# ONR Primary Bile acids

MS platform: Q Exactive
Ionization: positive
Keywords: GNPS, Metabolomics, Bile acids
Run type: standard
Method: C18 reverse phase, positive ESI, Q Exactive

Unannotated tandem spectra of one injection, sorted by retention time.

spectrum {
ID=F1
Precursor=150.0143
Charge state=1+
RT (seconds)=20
Peak,m/z,Rel. Int.
1,52.040,6
2,55.935,11
3,69.086,6
4,71.930,8
5,76.883,5
6,85.885,6
7,90.903,57
8,90.948,9
9,99.003,47
10,105.935,9
11,105.963,9
12,113.963,8
13,122.019,97
14,123.946,7
15,125.961,13
16,128.019,10
17,131.930,10
18,135.069,9
19,150.015,100
}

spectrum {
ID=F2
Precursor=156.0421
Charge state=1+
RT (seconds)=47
Peak,m/z,Rel. Int.
1,56.965,2
2,72.937,56
3,74.097,16
4,74.938,2
5,90.948,36
6,96.938,2
7,108.958,9
8,113.964,94
9,114.966,9
10,115.964,12
11,130.063,10
12,131.974,57
13,132.959,8
14,132.976,3
15,133.974,7
16,140.951,2
17,142.967,2
18,156.042,100
}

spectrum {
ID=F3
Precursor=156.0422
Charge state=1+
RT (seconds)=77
Peak,m/z,Rel. Int.
1,50.983,2
2,72.937,69
3,74.097,15
4,74.937,2
5,75.903,2
6,90.948,29
7,92.948,4
8,108.959,13
9,113.964,100
10,114.965,10
11,115.964,12
12,130.063,5
13,131.974,79
14,132.959,3
15,132.977,8
16,133.974,4
17,140.951,3
18,156.042,98
}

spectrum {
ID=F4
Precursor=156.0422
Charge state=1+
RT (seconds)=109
Peak,m/z,Rel. Int.
1,72.937,54
2,73.938,3
3,74.097,20
4,74.938,2
5,90.948,28
6,96.099,2
7,108.958,11
8,113.964,79
9,114.966,7
10,115.964,10
11,130.063,10
12,131.974,60
13,132.959,7
14,132.976,3
15,133.974,2
16,137.964,2
17,140.951,2
18,142.966,2
19,156.042,100
}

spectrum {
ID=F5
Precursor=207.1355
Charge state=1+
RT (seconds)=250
Peak,m/z,Rel. Int.
1,84.960,100
2,102.970,32
3,116.053,6
4,120.981,14
5,125.986,8
6,143.997,39
7,149.060,8
8,162.007,4
9,165.113,4
10,178.003,3
11,189.991,3
12,207.137,8
}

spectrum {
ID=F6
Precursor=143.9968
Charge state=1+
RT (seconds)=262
Peak,m/z,Rel. Int.
1,56.965,6
2,60.958,2
3,70.013,3
4,71.952,1
5,79.018,35
6,84.960,46
7,88.023,33
8,97.008,10
9,97.028,3
10,102.970,15
11,104.009,1
12,116.002,2
13,120.024,10
14,120.981,9
15,121.966,11
16,122.019,100
17,134.012,3
18,140.030,2
}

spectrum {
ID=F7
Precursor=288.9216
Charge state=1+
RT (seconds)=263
Peak,m/z,Rel. Int.
1,79.948,6
2,84.960,7
3,90.977,100
4,220.934,18
5,225.831,7
6,242.907,34
}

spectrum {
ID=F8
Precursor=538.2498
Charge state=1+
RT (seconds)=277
Peak,m/z,Rel. Int.
1,502.230,21
2,503.233,4
3,520.241,16
4,521.244,2
5,538.251,100
}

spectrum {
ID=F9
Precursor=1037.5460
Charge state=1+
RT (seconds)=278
Peak,m/z,Rel. Int.
1,189.128,1
2,339.268,1
3,392.120,5
4,406.135,4
5,410.129,1
6,500.214,3
7,502.230,100
8,503.232,10
9,520.241,11
10,538.251,19
11,539.255,3
12,556.257,1
}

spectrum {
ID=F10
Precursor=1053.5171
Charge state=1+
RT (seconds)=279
Peak,m/z,Rel. Int.
1,69.082,1
2,159.156,1
3,339.265,1
4,418.772,2
5,516.189,3
6,517.201,3
7,518.202,100
8,519.203,11
9,536.211,10
10,554.221,2
}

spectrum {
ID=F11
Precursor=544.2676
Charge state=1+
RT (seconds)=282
Peak,m/z,Rel. Int.
1,89.113,1
2,124.944,1
3,126.022,3
4,131.944,1
5,339.268,2
6,348.087,1
7,464.283,10
8,502.233,1
9,544.268,100
}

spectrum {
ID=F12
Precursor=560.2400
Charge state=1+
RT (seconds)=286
Peak,m/z,Rel. Int.
1,53.957,5
2,107.032,6
3,291.067,8
4,300.889,6
5,367.256,6
6,520.238,13
7,538.250,31
8,560.242,100
}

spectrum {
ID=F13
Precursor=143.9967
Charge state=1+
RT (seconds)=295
Peak,m/z,Rel. Int.
1,56.965,9
2,60.958,1
3,62.929,3
4,70.013,3
5,71.952,1
6,79.018,51
7,84.960,52
8,88.023,49
9,90.020,1
10,97.008,8
11,97.028,4
12,102.970,15
13,120.023,9
14,120.981,8
15,121.966,20
16,122.019,100
17,134.012,3
18,138.991,1
19,140.030,1
}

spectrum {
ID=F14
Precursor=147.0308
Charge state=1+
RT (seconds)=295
Peak,m/z,Rel. Int.
1,64.928,3
2,64.955,2
3,91.055,1
4,97.007,7
5,102.990,2
6,105.955,2
7,122.019,10
8,123.023,2
9,123.964,35
10,124.015,100
11,142.026,19
12,147.030,1
}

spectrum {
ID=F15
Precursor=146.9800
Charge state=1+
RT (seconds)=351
Peak,m/z,Rel. Int.
1,64.928,14
2,64.955,1
3,82.989,1
4,85.899,1
5,92.017,1
6,97.007,3
7,102.989,3
8,105.954,4
9,119.049,2
10,122.019,10
11,122.970,2
12,123.023,3
13,123.964,83
14,124.015,100
15,142.026,22
}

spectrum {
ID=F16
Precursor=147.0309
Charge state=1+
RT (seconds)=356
Peak,m/z,Rel. Int.
1,64.928,13
2,88.953,2
3,92.018,2
4,97.008,4
5,105.875,1
6,105.954,3
7,109.132,2
8,119.086,2
9,122.019,9
10,123.023,2
11,123.964,78
12,124.015,100
13,142.025,19
14,147.031,4
}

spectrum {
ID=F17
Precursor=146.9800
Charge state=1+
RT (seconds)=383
Peak,m/z,Rel. Int.
1,56.965,2
2,64.928,17
3,92.018,2
4,97.008,4
5,105.954,9
6,113.891,2
7,122.019,5
8,123.964,89
9,124.015,100
10,142.026,16
11,146.980,2
}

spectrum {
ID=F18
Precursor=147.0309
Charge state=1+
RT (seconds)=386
Peak,m/z,Rel. Int.
1,50.961,2
2,56.965,2
3,64.928,20
4,83.013,3
5,92.018,3
6,97.007,2
7,105.954,9
8,105.963,2
9,122.019,4
10,123.964,100
11,124.015,88
12,142.026,12
}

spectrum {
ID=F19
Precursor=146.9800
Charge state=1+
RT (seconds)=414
Peak,m/z,Rel. Int.
1,64.928,16
2,83.013,2
3,100.907,1
4,105.954,10
5,121.966,2
6,122.019,2
7,123.964,100
8,124.015,44
9,138.001,2
10,142.026,8
11,146.981,2
}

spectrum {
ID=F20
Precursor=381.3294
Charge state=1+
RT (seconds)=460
Peak,m/z,Rel. Int.
1,58.907,4
2,80.948,5
3,129.048,25
4,145.043,10
5,203.760,4
6,381.329,100
}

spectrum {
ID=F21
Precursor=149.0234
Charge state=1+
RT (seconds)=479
Peak,m/z,Rel. Int.
1,121.028,25
2,149.023,100
}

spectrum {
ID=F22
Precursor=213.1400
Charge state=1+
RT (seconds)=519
Peak,m/z,Rel. Int.
1,60.045,1
2,83.054,1
3,83.086,2
4,88.076,5
5,89.906,1
6,90.903,6
7,97.101,3
8,121.957,2
9,129.047,3
10,130.933,2
11,131.930,25
12,141.001,2
13,145.043,10
14,148.943,3
15,149.940,100
16,167.951,8
17,170.190,2
18,172.957,6
19,195.132,3
20,197.111,2
21,213.142,25
}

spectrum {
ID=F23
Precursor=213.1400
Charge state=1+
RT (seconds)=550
Peak,m/z,Rel. Int.
1,63.044,2
2,83.086,5
3,88.076,10
4,90.903,3
5,129.048,2
6,131.930,19
7,145.043,6
8,149.940,100
9,167.951,3
10,170.191,3
11,172.957,9
12,195.131,3
13,213.143,21
}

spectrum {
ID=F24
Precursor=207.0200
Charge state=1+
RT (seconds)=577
Peak,m/z,Rel. Int.
1,115.964,100
2,116.053,2
3,116.972,2
4,133.975,47
5,138.980,1
6,142.975,2
7,156.990,3
8,165.113,4
9,165.991,6
10,184.002,14
}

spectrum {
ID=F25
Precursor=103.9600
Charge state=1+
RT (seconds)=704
Peak,m/z,Rel. Int.
1,62.929,100
}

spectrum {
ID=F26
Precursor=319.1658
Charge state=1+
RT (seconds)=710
Peak,m/z,Rel. Int.
1,53.983,1
2,64.978,12
3,90.977,9
4,147.112,1
5,182.893,1
6,219.138,2
7,262.179,1
8,278.140,2
9,319.166,100
}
